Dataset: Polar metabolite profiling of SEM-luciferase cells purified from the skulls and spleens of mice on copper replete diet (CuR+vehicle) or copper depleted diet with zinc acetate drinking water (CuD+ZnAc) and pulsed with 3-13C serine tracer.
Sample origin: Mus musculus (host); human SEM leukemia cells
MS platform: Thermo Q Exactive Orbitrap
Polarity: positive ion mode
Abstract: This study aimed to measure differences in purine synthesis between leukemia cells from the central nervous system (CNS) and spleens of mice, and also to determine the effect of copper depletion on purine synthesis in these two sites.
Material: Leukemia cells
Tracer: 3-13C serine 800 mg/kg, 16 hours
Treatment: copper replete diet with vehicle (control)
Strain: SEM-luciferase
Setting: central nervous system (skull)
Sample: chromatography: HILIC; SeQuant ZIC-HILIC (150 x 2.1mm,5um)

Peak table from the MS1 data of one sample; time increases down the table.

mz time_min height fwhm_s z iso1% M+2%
118.082 6.31 3.3e5 7 - - -
91.054 6.31 2.8e5 18 - - -
144.080 6.31 1.6e5 6 - - -
191.104 6.32 1.4e6 15 - - -
286.052 6.32 1.2e6 18 - - -
124.047 6.32 1.0e6 16 - - -
308.122 6.32 7.8e5 22 - - -
182.089 6.32 7.7e5 11 - - -
269.032 6.32 5.6e5 13 - - -
144.096 6.32 3.2e5 14 - - -
164.070 6.32 2.8e5 14 - - -
350.310 6.32 2.7e5 67 - - -
555.079 6.32 2.2e5 9 - - -
221.014 6.32 2.2e5 21 - - -
113.070 6.32 1.9e5 10 - - -
165.113 6.32 1.8e5 14 - - -
197.044 6.34 1.1e6 16 - - -
319.050 6.34 6.5e5 20 - - -
262.084 6.34 5.9e5 23 - - -
101.070 6.34 5.6e5 6 - - -
301.041 6.34 5.6e5 18 - - -
224.055 6.34 5.1e5 13 - - -
782.536 6.34 4.9e5 54 - - -
814.431 6.34 4.0e5 40 - - -
499.037 6.34 4.0e5 13 - - -
367.031 6.34 3.7e5 26 - - -
97.076 6.34 3.6e5 14 - - -
221.110 6.34 2.5e5 38 - - -
155.033 6.34 2.3e5 10 - - -
358.351 6.34 2.2e5 72 - - -
432.255 6.34 1.7e5 8 - - -
152.070 6.36 2.9e5 75 - - -
198.042 6.36 2.2e5 43 - - -
440.917 6.38 8.6e5 38 1 25 -
380.127 6.38 6.5e5 25 1 34 -
162.101 6.38 6.4e5 24 - - -
162.168 6.38 5.0e5 11 - - -
171.076 6.38 4.7e5 7 - - -
227.208 6.38 3.2e5 86 - - -
182.164 6.38 2.9e5 79 - - -
294.106 6.38 1.7e5 34 - - -
796.511 6.38 1.6e5 14 - - -
235.124 6.38 1.5e5 11 - - -
85.028 6.38 1.5e5 16 - - -
144.065 6.40 9.9e5 18 - - -
703.541 6.40 6.3e5 23 - - -
98.071 6.40 5.7e5 17 - - -
461.332 6.40 3.3e5 71 - - -
815.436 6.40 2.8e5 18 - - -
396.177 6.40 2.5e5 20 - - -
285.073 6.40 2.5e5 11 - - -
442.338 6.40 2.4e5 69 - - -
287.053 6.40 2.4e5 11 - - -
750.374 6.40 2.3e5 25 - - -
232.150 6.40 2.2e5 7 - - -
386.143 6.40 2.1e5 26 - - -
468.360 6.40 2.0e5 30 - - -
135.101 6.40 1.6e5 15 - - -
369.022 6.40 1.5e5 6 - - -
389.012 6.40 1.3e5 10 - - -
146.122 6.42 3.7e5 24 - - -
180.068 6.42 2.6e5 10 - - -
878.436 6.42 2.5e5 30 - - -
577.380 6.42 2.3e5 62 - - -
411.355 6.42 2.3e5 72 - - -
186.148 6.42 1.9e5 23 - - -
184.072 6.42 1.4e5 10 - - -
162.121 6.44 1.1e6 20 - - -
156.076 6.44 3.9e5 16 - - -
102.091 6.44 3.5e5 28 - - -
146.125 6.44 2.5e5 21 - - -
797.592 6.44 1.9e5 17 - - -
156.080 6.44 1.6e5 15 - - -
163.109 6.46 1.2e6 20 - - -
85.076 6.46 3.8e5 7 - - -
438.195 6.46 3.5e5 72 - - -
153.040 6.46 3.1e5 14 - - -
210.041 6.46 2.7e5 15 - - -
156.149 6.46 2.5e5 75 - - -
103.038 6.46 2.2e5 14 - - -
461.181 6.46 2.1e5 39 - - -
192.086 6.46 2.1e5 11 - - -
255.200 6.46 1.8e5 11 - - -
735.539 6.46 1.3e5 9 - - -
307.054 6.48 1.3e6 17 1 19 -
371.094 6.48 1.1e6 15 1 26 -
198.075 6.48 6.4e5 16 - - -
289.045 6.48 6.4e5 18 - - -
171.076 6.48 4.2e5 14 - - -
227.180 6.48 3.9e5 82 - - -
294.072 6.48 3.5e5 36 - - -
681.450 6.48 2.9e5 83 - - -
148.124 6.48 2.8e5 20 - - -
746.534 6.48 2.5e5 54 - - -
243.044 6.48 2.3e5 36 - - -
256.221 6.48 2.0e5 5 - - -
708.480 6.48 2.0e5 54 - - -
396.373 6.48 1.9e5 7 - - -
489.332 6.48 1.9e5 55 - - -
75.099 6.48 1.9e5 60 - - -
119.016 6.48 1.8e5 10 - - -
192.074 6.48 1.6e5 8 - - -
222.109 6.48 1.6e5 8 - - -
350.961 6.48 1.5e5 11 - - -
91.714 6.48 1.2e5 7 - - -
723.480 6.50 3.0e5 68 - - -
486.326 6.50 2.6e5 33 - - -
413.371 6.50 2.3e5 68 - - -
156.065 6.50 2.1e5 25 - - -
164.055 6.50 1.8e5 13 - - -
343.218 6.50 1.3e5 6 - - -
162.055 6.52 6.4e5 21 - - -
435.194 6.52 2.9e5 80 - - -
444.282 6.52 2.4e5 70 - - -
144.157 6.52 1.7e5 22 - - -
208.168 6.52 1.5e5 26 - - -
162.058 6.53 6.3e5 21 - - -
144.101 6.53 5.7e5 25 - - -
752.527 6.53 2.8e5 38 - - -
297.123 6.53 2.2e5 54 - - -
342.087 6.53 2.2e5 20 - - -
809.556 6.53 2.1e5 41 - - -
163.132 6.53 1.8e5 18 - - -
210.194 6.53 1.8e5 53 - - -
750.526 6.53 1.7e5 26 - - -
658.475 6.53 1.7e5 28 - - -
158.117 6.53 1.3e5 20 - - -
173.091 6.55 7.9e5 20 - - -
164.118 6.55 6.1e5 20 - - -
162.123 6.55 5.1e5 17 - - -
162.099 6.55 4.0e5 20 - - -
147.114 6.55 3.8e5 20 - - -
207.016 6.55 3.7e5 62 - - -
174.997 6.55 2.7e5 38 - - -
197.137 6.55 2.4e5 11 - - -
112.050 6.55 2.2e5 69 - - -
370.149 6.55 1.9e5 48 - - -
71.938 6.55 1.6e5 62 - - -
408.092 6.55 1.3e5 7 - - -
244.148 6.55 1.3e5 10 - - -
234.093 6.57 8.5e5 40 - - -
410.352 6.57 7.5e5 82 - - -
286.239 6.57 6.8e5 74 - - -
134.081 6.57 6.1e5 22 - - -
458.281 6.57 3.5e5 86 - - -
306.252 6.57 3.0e5 147 - - -
385.054 6.57 2.5e5 25 - - -
232.150 6.57 1.9e5 12 - - -
87.044 6.57 1.8e5 11 - - -
309.029 6.57 1.7e5 22 - - -
113.070 6.57 1.7e5 10 - - -
137.065 6.57 1.6e5 21 - - -
228.227 6.57 1.2e5 10 - - -
412.367 6.59 7.6e5 82 - - -
252.102 6.59 7.1e5 45 - - -
146.111 6.59 5.1e5 15 - - -
275.066 6.59 4.6e5 23 - - -
166.097 6.59 2.2e5 15 - - -
368.297 6.59 2.2e5 39 - - -
101.107 6.59 2.1e5 38 - - -
146.070 6.59 1.8e5 9 - - -
751.529 6.59 1.2e5 14 - - -
249.102 6.61 6.6e5 17 - - -
274.179 6.61 3.5e5 17 - - -
185.164 6.61 2.1e5 55 - - -
329.034 6.61 1.6e5 20 - - -
282.123 6.61 1.5e5 17 - - -
136.111 6.61 1.4e5 12 - - -
166.070 6.61 1.3e5 9 - - -
106.086 6.61 1.3e5 11 - - -
744.520 6.61 1.3e5 10 - - -
236.009 6.63 8.9e5 25 - - -
213.121 6.63 5.5e5 28 - - -
407.088 6.63 4.3e5 20 - - -
247.123 6.63 4.2e5 15 - - -
345.065 6.63 2.9e5 28 - - -
350.289 6.63 2.0e5 9 - - -
244.073 6.63 1.9e5 22 - - -
156.138 6.63 1.8e5 43 - - -
234.144 6.63 1.5e5 12 - - -
188.127 6.63 1.4e5 13 - - -
709.458 6.63 1.4e5 10 - - -
136.039 6.63 1.4e5 18 - - -
277.080 6.65 5.6e5 15 - - -
197.089 6.65 2.8e5 15 - - -
597.937 6.65 2.4e5 13 - - -
506.224 6.65 2.1e5 117 - - -
156.028 6.65 2.0e5 41 - - -
142.086 6.65 1.8e5 21 - - -
512.382 6.65 1.7e5 22 - - -
118.081 6.67 3.1e5 23 - - -
112.075 6.67 2.4e5 48 - - -
388.234 6.67 2.0e5 53 - - -
244.123 6.67 1.9e5 12 - - -
366.281 6.67 1.7e5 33 - - -
109.101 6.67 1.3e5 17 - - -
445.952 6.67 1.1e5 12 - - -
253.098 6.69 9.6e5 84 - - -
98.071 6.69 6.5e5 10 - - -
272.126 6.69 2.3e5 7 - - -
